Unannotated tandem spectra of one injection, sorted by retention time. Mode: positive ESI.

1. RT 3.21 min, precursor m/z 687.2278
687.226  100%
669.214  10%
670.221  5%

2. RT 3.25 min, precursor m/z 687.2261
687.228  100%
669.216  8%
670.213  6%
673.216  4%
671.218  4%

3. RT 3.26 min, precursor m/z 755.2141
687.227  100%
688.229  50%
689.227  36%
691.228  23%
690.230  9%
755.208  9%
692.226  7%
709.203  6%

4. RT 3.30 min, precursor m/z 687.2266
687.227  100%
669.217  7%
670.222  7%
673.217  3%
651.206  3%

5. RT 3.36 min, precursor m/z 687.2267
687.226  100%
669.216  7%
670.218  4%

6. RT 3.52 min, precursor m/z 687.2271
687.227  100%
669.219  5%

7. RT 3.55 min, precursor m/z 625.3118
625.311  100%
607.301  11%
508.269  9%
622.028  7%
491.241  6%
509.271  6%
590.279  5%
562.277  5%
579.307  4%
608.295  4%

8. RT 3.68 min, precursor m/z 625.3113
625.311  100%
622.026  20%
607.301  12%
623.026  6%
491.244  6%
508.270  5%
540.015  4%
623.334  4%

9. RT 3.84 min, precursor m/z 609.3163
609.316  100%
591.305  21%

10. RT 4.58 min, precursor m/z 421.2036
421.203  100%
223.105  15%
403.194  14%
377.192  8%
348.152  7%
305.109  7%
239.098  6%
360.186  5%
195.075  5%
207.110  5%

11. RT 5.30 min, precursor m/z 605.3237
605.324  100%
389.212  13%
489.227  5%
390.218  4%
407.224  4%

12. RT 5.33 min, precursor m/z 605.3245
605.324  100%
389.214  5%
587.313  4%
489.231  3%
423.219  3%
323.207  2%
407.223  2%

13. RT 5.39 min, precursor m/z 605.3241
605.324  100%
389.215  6%
489.231  3%
323.203  3%
407.225  3%
587.313  3%

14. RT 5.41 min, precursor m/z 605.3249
605.324  100%
507.322  15%
307.208  9%
407.223  7%
389.215  6%
563.349  6%
589.329  5%
323.205  4%
308.212  4%

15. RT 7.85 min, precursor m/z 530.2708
319.151  100%
530.271  47%
320.154  22%
512.260  7%
221.079  4%
314.171  4%
302.135  3%
480.233  3%
498.242  3%
321.157  3%

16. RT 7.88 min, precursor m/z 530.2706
319.150  100%
530.270  62%
320.153  23%
512.259  8%
221.081  5%

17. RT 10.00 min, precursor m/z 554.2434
554.244  100%
536.232  19%
518.223  6%
484.249  6%

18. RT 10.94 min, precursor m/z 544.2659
544.266  100%

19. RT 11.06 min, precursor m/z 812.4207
812.421  100%
809.403  4%
651.275  4%
495.773  3%
807.400  3%
495.274  3%

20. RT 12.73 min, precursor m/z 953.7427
953.743  100%
226.951  11%
179.005  7%
298.299  7%
200.951  5%

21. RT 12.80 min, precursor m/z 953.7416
953.743  100%
226.952  10%
297.298  8%
529.423  5%
158.966  5%
193.053  4%
699.622  4%
200.952  4%

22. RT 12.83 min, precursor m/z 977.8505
977.853  100%
226.951  5%

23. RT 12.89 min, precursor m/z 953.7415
953.742  100%
529.426  8%
297.297  6%
158.966  4%
193.056  3%
200.954  3%
530.431  3%
226.953  3%
179.001  3%
298.295  3%

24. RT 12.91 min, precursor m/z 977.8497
977.852  100%
907.346  20%
908.351  13%
200.954  11%
226.953  7%
909.351  5%
158.964  5%
937.859  4%
938.865  4%

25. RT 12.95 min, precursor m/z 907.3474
907.347  100%
515.194  1%
200.952  1%
886.369  1%
516.199  1%

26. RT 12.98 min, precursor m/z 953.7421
953.743  100%
226.952  5%
298.306  4%
297.295  4%
530.424  3%
311.312  2%
179.000  2%
277.146  2%

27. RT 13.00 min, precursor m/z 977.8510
977.851  100%
226.952  6%
907.347  6%
158.965  6%
908.349  4%
200.951  3%
938.861  3%
937.857  3%

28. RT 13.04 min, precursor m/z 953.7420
953.742  100%
297.296  5%
226.952  4%
200.954  3%
179.002  3%
193.057  3%
431.278  2%
531.430  2%
311.316  2%
413.267  2%

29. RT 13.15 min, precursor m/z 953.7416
953.742  100%
311.311  2%
158.967  2%
200.952  2%
529.426  2%
297.298  2%
226.952  2%
698.611  2%
950.820  2%
313.310  2%

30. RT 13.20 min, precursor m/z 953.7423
953.743  100%
297.297  4%
226.951  2%
311.311  2%
529.428  2%
193.056  2%
158.966  1%
530.427  1%

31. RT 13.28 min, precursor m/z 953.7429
953.743  100%
297.298  4%
226.952  3%
311.312  2%
277.147  2%
312.316  2%
179.001  2%
445.334  2%
263.095  2%
316.313  2%

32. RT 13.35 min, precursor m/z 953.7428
953.742  100%
158.965  3%
297.298  3%
311.314  2%
226.952  2%
200.953  2%
298.297  2%
529.426  2%
530.429  2%
445.333  1%

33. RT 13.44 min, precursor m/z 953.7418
953.743  100%
297.296  3%
226.951  3%
529.427  3%
200.953  2%
445.333  1%
446.335  1%
179.001  1%
263.096  1%
531.431  1%

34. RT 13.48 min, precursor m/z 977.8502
977.851  100%
226.952  6%
938.865  4%
158.966  3%
200.954  3%
939.859  3%
179.002  2%
940.859  2%
975.833  2%

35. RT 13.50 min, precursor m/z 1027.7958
1027.797  100%
1025.799  46%
226.953  16%
200.953  8%
1022.863  5%
158.967  5%
1024.860  4%
602.490  4%

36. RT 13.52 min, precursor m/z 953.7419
953.742  100%
297.296  4%
200.952  3%
311.314  3%
226.954  2%
277.144  2%
445.330  2%
179.002  2%
951.876  1%
298.301  1%

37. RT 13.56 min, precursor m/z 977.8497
977.851  100%
226.953  7%
938.857  3%
940.859  2%
937.854  2%
939.868  2%
200.952  2%
975.832  1%

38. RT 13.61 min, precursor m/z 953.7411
953.741  100%
297.296  4%
226.951  3%
298.297  2%
200.953  2%
179.001  1%
478.875  1%
311.310  1%
950.833  1%
530.430  1%

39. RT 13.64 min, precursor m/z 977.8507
977.851  100%
226.951  4%
200.954  3%
938.864  3%
937.855  3%
939.858  2%

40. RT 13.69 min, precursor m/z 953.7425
953.742  100%
297.297  4%
277.147  2%
529.427  2%
311.311  2%
530.429  2%
200.954  2%
445.334  2%
226.951  1%
315.306  1%

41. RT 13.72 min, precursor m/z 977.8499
977.851  100%
938.860  3%
226.952  3%
158.966  3%
937.857  2%
939.862  2%

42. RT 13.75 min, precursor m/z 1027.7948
1027.795  100%
1025.799  74%
226.952  9%
311.313  7%
200.952  5%

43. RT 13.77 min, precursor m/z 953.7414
953.741  100%
297.297  3%
311.312  3%
226.953  2%
193.053  2%
200.954  2%
298.301  2%
158.968  2%
529.425  2%
530.427  2%

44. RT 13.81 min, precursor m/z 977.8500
977.851  100%
226.951  4%
200.953  3%
938.859  2%
939.860  2%
937.859  2%
179.003  2%
940.866  2%
572.868  1%

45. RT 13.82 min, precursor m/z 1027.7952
1027.797  100%
1025.800  54%
200.953  12%
158.965  7%
226.951  6%
297.295  6%
311.312  4%

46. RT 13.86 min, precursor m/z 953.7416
953.743  100%
297.296  3%
311.314  2%
226.953  2%
529.429  2%
277.147  2%
193.055  2%
446.335  2%
200.952  2%
278.150  2%

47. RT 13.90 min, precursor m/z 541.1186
541.119  100%
281.051  25%
283.048  15%
282.052  14%
200.953  11%
326.965  8%
147.068  7%
328.963  5%
149.065  4%
417.032  3%

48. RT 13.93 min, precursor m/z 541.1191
541.119  100%
281.051  18%
282.051  14%
283.048  12%
147.068  9%
327.966  6%
200.953  6%
326.964  4%
328.962  3%
416.037  2%

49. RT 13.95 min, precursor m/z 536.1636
281.051  100%
282.051  23%
147.068  23%
326.964  21%
415.036  13%
283.049  13%
299.061  12%
341.017  10%
221.085  9%
207.032  8%

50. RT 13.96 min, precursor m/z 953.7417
953.742  100%
445.331  2%
226.950  2%
297.297  2%
179.003  2%
446.335  1%
431.284  1%
529.425  1%
951.728  1%
158.966  1%

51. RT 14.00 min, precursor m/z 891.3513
891.352  100%
415.142  6%
226.953  2%
783.689  1%
416.145  1%
499.195  1%
200.953  1%
752.296  1%
500.208  1%
870.367  1%

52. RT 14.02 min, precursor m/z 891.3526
891.352  100%
415.142  5%
783.690  2%
784.684  2%
416.146  1%
499.199  1%
226.952  1%

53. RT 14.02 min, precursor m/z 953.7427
953.744  100%
891.360  4%
297.297  3%
200.953  3%
158.968  2%
226.951  2%
193.053  2%
530.428  2%
547.434  1%

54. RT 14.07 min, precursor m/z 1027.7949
1027.798  100%
1025.802  52%
226.952  18%
297.294  8%
158.965  6%
200.956  6%
1023.852  5%
1022.859  5%
249.080  4%

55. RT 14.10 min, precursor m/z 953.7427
953.743  100%
297.296  3%
530.431  3%
529.424  2%
311.312  2%
226.952  2%
445.330  2%
193.054  2%
315.307  2%
200.951  1%

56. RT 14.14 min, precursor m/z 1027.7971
1027.799  100%
1025.799  66%
226.952  11%
1022.871  9%
200.953  7%
249.078  6%
158.965  4%

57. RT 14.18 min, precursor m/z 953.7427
953.743  100%
297.296  4%
311.314  3%
226.952  2%
950.822  2%
200.953  2%
529.429  2%
179.002  2%
530.432  2%
158.965  2%

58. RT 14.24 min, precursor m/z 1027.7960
1027.798  100%
1025.801  53%
200.953  9%
226.951  8%
1023.864  8%
1022.872  5%
158.966  5%
1024.857  5%
1021.866  4%

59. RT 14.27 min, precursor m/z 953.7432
953.744  100%
297.297  3%
226.952  3%
529.427  2%
315.307  2%
200.951  2%
179.001  2%
311.311  2%
193.054  2%
445.333  1%

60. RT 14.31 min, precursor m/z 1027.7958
1027.797  100%
1025.800  54%
249.077  7%
226.951  6%
615.501  6%
200.952  6%
158.966  4%
770.674  4%

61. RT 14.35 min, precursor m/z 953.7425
953.743  100%
297.295  3%
226.953  2%
311.314  2%
529.426  2%
315.305  2%
158.966  2%
200.952  2%
431.279  2%
445.331  2%

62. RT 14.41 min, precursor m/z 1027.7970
1027.797  100%
1025.799  56%
226.951  11%
200.955  5%
158.966  4%

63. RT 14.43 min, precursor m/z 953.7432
953.743  100%
297.297  4%
445.333  3%
529.430  2%
311.314  2%
179.004  2%
312.316  2%
381.393  2%
547.440  1%
193.018  1%

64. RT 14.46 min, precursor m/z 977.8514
977.852  100%
938.854  4%
939.863  2%
226.952  2%
417.268  2%
179.002  2%
940.864  2%
937.857  2%

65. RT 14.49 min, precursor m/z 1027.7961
1027.797  100%
1025.802  60%
297.299  8%
226.952  6%
200.954  6%
602.486  6%
249.079  5%
1023.852  4%

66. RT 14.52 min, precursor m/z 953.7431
953.743  100%
297.296  4%
529.428  2%
311.314  2%
193.054  2%
226.952  1%
200.953  1%
179.001  1%
531.426  1%
431.281  1%

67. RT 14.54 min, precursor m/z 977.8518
977.852  100%
939.866  3%
200.954  3%
226.952  3%
938.862  2%
179.003  2%
158.965  2%
572.864  1%
180.002  1%
940.860  1%

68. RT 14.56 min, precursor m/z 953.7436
953.743  100%
297.297  4%
226.952  3%
311.312  3%
179.002  2%
446.335  2%
381.391  2%
530.433  2%
312.315  2%
193.054  2%

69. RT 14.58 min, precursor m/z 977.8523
977.852  100%
939.858  3%
226.951  3%
938.862  3%
937.870  2%
158.964  2%
179.003  2%
200.952  2%
174.957  1%

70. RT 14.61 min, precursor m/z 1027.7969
1027.798  100%
1025.802  48%
1023.865  5%
226.952  4%
158.965  4%
249.083  3%

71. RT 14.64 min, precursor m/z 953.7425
953.743  100%
297.296  4%
193.053  3%
226.953  3%
311.313  2%
445.333  2%
529.427  2%
200.954  2%
530.427  2%
179.003  2%

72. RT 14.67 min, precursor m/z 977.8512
977.851  100%
938.862  5%
939.858  3%
226.951  3%
940.859  2%
937.859  2%
158.966  1%

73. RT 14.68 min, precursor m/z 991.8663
991.867  100%
226.952  6%
200.951  5%
938.861  4%

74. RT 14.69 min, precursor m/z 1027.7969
1027.798  100%
1025.801  50%
226.952  9%
1023.863  5%
602.490  5%
311.316  5%
200.952  4%
249.076  4%

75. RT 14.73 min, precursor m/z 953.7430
953.743  100%
529.428  3%
297.297  3%
193.054  2%
179.002  2%
530.429  2%
200.953  1%
298.300  1%
277.146  1%
311.310  1%

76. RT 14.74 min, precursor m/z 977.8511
977.852  100%
938.862  5%
200.954  3%
226.951  2%
937.861  2%
939.872  2%

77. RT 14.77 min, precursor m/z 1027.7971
1027.797  100%
1025.801  44%
200.952  9%
226.952  7%
1022.865  7%
1023.862  4%
158.966  3%
783.692  3%

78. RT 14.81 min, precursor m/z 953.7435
953.743  100%
297.296  3%
311.312  2%
529.426  2%
226.952  1%
179.002  1%
446.334  1%
200.952  1%
267.036  1%
298.298  1%

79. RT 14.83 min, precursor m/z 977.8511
977.853  100%
938.863  4%
226.952  3%
937.860  3%
200.953  2%
939.868  2%
158.967  2%
504.877  2%
940.860  2%

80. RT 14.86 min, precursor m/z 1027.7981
1027.797  100%
1025.799  63%
200.953  8%
226.953  6%
249.080  5%
158.965  5%
381.401  5%
311.312  4%
604.495  4%

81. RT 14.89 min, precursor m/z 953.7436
953.743  100%
297.296  6%
311.311  3%
529.430  2%
193.055  2%
530.428  2%
226.952  1%
263.094  1%
949.821  1%
843.623  1%

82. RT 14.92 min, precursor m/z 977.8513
977.852  100%
938.859  4%
226.952  3%
937.854  3%
939.868  3%
200.954  2%
975.838  2%

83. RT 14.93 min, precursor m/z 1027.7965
1027.799  100%
1025.801  59%
226.953  11%
1022.863  8%
297.296  6%
200.956  5%
249.077  5%
158.967  4%
1023.872  4%
381.392  4%

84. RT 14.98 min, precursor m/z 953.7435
953.744  100%
297.297  5%
311.312  3%
298.298  2%
193.054  2%
530.432  2%
226.951  2%
179.002  2%
529.428  1%
200.954  1%

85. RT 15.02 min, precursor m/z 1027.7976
1027.798  100%
1025.803  45%
158.965  10%
226.952  6%
1022.859  5%
200.953  5%
615.501  4%
311.309  4%

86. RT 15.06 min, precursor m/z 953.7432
953.744  100%
193.054  2%
297.298  2%
226.951  2%
530.427  2%
158.965  1%
312.314  1%
200.953  1%
381.392  1%
277.148  1%

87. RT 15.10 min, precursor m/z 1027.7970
1027.799  100%
1025.801  56%
200.953  9%
158.963  4%
226.951  4%

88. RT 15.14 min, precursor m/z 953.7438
953.744  100%
297.296  3%
530.429  2%
445.335  2%
179.001  2%
529.426  2%
532.425  2%
298.299  2%
311.314  1%
226.953  1%

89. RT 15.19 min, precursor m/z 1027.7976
1027.798  100%
1025.803  78%
200.953  7%
226.951  7%
1023.864  5%
615.498  5%
1022.862  5%

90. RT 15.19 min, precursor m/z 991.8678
991.867  100%
226.953  9%
938.856  5%
200.956  5%
158.965  5%
986.231  4%

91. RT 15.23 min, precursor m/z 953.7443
953.743  100%
297.297  4%
311.312  2%
179.002  2%
200.952  2%
445.332  2%
529.427  2%
298.301  2%
226.953  2%
698.615  2%

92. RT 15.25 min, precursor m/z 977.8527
977.853  100%
281.052  7%
221.085  6%
429.089  3%
341.017  3%
937.857  3%
355.069  3%
939.858  3%
938.860  2%
207.032  2%

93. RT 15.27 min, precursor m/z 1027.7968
1027.799  100%
1025.802  49%
297.296  7%
200.953  7%
1023.865  5%
226.952  5%
615.501  5%
311.308  5%

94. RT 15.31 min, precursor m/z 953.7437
953.744  100%
297.297  4%
311.312  3%
531.429  2%
529.428  2%
298.301  2%
315.308  2%
226.953  2%
530.430  2%
445.334  2%

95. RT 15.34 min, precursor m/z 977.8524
977.853  100%
281.052  13%
341.018  10%
355.069  8%
221.085  7%
429.088  6%
226.952  6%
938.857  5%
207.035  4%
415.036  4%

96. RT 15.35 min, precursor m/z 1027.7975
1027.800  100%
1025.801  51%
226.952  8%
1022.870  5%
200.952  5%
311.313  5%
249.080  4%

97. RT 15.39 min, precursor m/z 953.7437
953.743  100%
297.297  4%
311.313  3%
298.301  3%
529.426  3%
445.331  3%
530.428  2%
315.308  2%
226.953  2%
200.953  1%

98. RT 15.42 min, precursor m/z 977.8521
977.854  100%
281.051  15%
221.085  13%
355.069  10%
341.018  10%
147.068  7%
429.087  6%
207.033  5%
282.051  4%
415.036  4%

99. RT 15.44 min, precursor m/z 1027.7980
1027.799  100%
1025.802  57%
1023.869  8%
226.954  7%
249.080  5%
297.296  5%

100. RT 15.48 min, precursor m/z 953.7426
953.744  100%
297.297  3%
311.313  3%
267.039  2%
530.430  2%
531.428  2%
298.302  2%
529.429  1%
200.952  1%
316.311  1%

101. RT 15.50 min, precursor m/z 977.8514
977.853  100%
281.051  16%
341.017  9%
221.084  9%
355.068  7%
429.087  7%
415.035  6%
282.053  6%
938.862  5%
147.068  5%

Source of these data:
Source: Streptomyces
Instrument: Bruker maXis ESI Quadrupole TOF
Sample: extract: methanol, solid phase extraction; material: agar culture extract; medium: YPM agar
